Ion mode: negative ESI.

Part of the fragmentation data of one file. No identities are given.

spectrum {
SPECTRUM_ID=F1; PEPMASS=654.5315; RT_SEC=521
#m/z;Rel. Int.
654.5313;1.00
}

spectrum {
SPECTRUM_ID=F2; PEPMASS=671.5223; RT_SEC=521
#m/z;Rel. Int.
61.9880;1.00
625.5245;0.04
671.5250;0.07
}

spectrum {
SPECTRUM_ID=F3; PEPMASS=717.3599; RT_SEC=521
#m/z;Rel. Int.
609.4296;0.11
645.4059;0.42
681.3822;0.92
717.3567;1.00
}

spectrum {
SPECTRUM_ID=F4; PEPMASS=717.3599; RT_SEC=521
#m/z;Rel. Int.
609.4299;0.09
645.4058;0.44
681.3817;0.85
717.3552;1.00
}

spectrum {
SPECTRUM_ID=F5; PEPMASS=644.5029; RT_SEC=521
#m/z;Rel. Int.
608.5264;0.14
644.5038;1.00
}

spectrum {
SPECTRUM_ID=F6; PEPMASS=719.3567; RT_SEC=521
#m/z;Rel. Int.
717.3599;0.81
719.3568;1.00
}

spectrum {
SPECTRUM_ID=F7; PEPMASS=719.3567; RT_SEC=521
#m/z;Rel. Int.
609.4303;0.12
645.4057;0.33
647.4050;0.32
681.3824;0.30
683.3809;1.00
719.3568;0.98
}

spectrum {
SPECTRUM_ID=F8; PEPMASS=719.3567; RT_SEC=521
#m/z;Rel. Int.
683.3795;0.65
719.3558;1.00
}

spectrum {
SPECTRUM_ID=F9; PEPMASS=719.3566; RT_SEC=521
#m/z;Rel. Int.
255.2330;0.28
645.4062;0.40
647.4036;0.43
681.3833;0.31
683.3807;1.00
719.3558;0.95
}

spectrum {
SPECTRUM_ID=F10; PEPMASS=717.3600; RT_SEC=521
#m/z;Rel. Int.
609.4290;0.08
645.4063;0.35
681.3821;0.77
717.3541;1.00
}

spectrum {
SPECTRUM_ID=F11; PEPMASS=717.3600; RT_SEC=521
#m/z;Rel. Int.
609.4293;0.11
645.4064;0.53
681.3826;0.83
717.3496;1.00
}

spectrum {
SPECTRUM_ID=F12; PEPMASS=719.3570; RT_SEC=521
#m/z;Rel. Int.
609.4288;0.11
645.4064;0.32
647.4041;0.32
681.3828;0.31
683.3806;0.99
719.3549;1.00
}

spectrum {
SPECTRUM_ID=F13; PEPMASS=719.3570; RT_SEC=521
#m/z;Rel. Int.
683.3812;1.00
}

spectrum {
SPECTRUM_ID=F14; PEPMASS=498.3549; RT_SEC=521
#m/z;Rel. Int.
130.0874;0.53
498.3545;1.00
}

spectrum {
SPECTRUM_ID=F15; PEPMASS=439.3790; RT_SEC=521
#m/z;Rel. Int.
72.9929;0.25
439.3794;1.00
}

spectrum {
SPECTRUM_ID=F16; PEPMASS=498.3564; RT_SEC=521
#m/z;Rel. Int.
498.3561;1.00
}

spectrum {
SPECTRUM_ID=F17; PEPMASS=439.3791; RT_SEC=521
#m/z;Rel. Int.
439.3790;1.00
}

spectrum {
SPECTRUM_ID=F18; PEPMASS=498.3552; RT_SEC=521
#m/z;Rel. Int.
130.0872;0.19
498.3549;1.00
}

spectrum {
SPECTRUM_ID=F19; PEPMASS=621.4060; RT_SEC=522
#m/z;Rel. Int.
78.9589;1.00
255.2328;0.96
}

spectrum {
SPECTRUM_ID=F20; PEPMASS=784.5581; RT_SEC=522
#m/z;Rel. Int.
784.5577;1.00
}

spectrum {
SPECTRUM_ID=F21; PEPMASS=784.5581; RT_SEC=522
#m/z;Rel. Int.
61.9880;1.00
89.0243;0.11
738.5535;0.71
}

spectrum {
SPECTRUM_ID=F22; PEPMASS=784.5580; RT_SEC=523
#m/z;Rel. Int.
61.9880;1.00
89.0243;0.16
738.5535;0.93
}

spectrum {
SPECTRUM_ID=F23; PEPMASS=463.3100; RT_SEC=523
#m/z;Rel. Int.
99.9258;0.24
100.9336;0.13
113.9262;0.05
115.9207;1.00
116.9210;0.11
116.9284;0.54
117.9190;0.03
117.9285;0.06
132.9234;0.04
134.8946;0.07
144.9234;0.21
369.3374;0.04
395.3531;0.60
396.3564;0.17
399.3479;0.13
400.3513;0.04
413.3636;0.29
414.3671;0.08
439.3793;0.10
440.3826;0.03
}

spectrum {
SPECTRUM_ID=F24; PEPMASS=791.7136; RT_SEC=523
#m/z;Rel. Int.
791.7134;1.00
}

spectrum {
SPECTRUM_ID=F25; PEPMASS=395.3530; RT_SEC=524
#m/z;Rel. Int.
349.3479;0.28
395.3533;1.00
}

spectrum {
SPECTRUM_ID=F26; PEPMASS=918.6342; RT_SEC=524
#m/z;Rel. Int.
130.0874;0.18
470.3238;0.95
918.6351;1.00
}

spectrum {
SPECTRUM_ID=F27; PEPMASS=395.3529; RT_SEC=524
#m/z;Rel. Int.
349.3476;0.29
395.3531;1.00
}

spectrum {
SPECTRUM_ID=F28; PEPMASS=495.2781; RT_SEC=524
#m/z;Rel. Int.
495.2781;1.00
}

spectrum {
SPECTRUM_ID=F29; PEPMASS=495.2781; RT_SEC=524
#m/z;Rel. Int.
115.9207;1.00
495.2785;0.22
}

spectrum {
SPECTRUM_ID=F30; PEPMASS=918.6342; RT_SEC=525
#m/z;Rel. Int.
918.6345;1.00
}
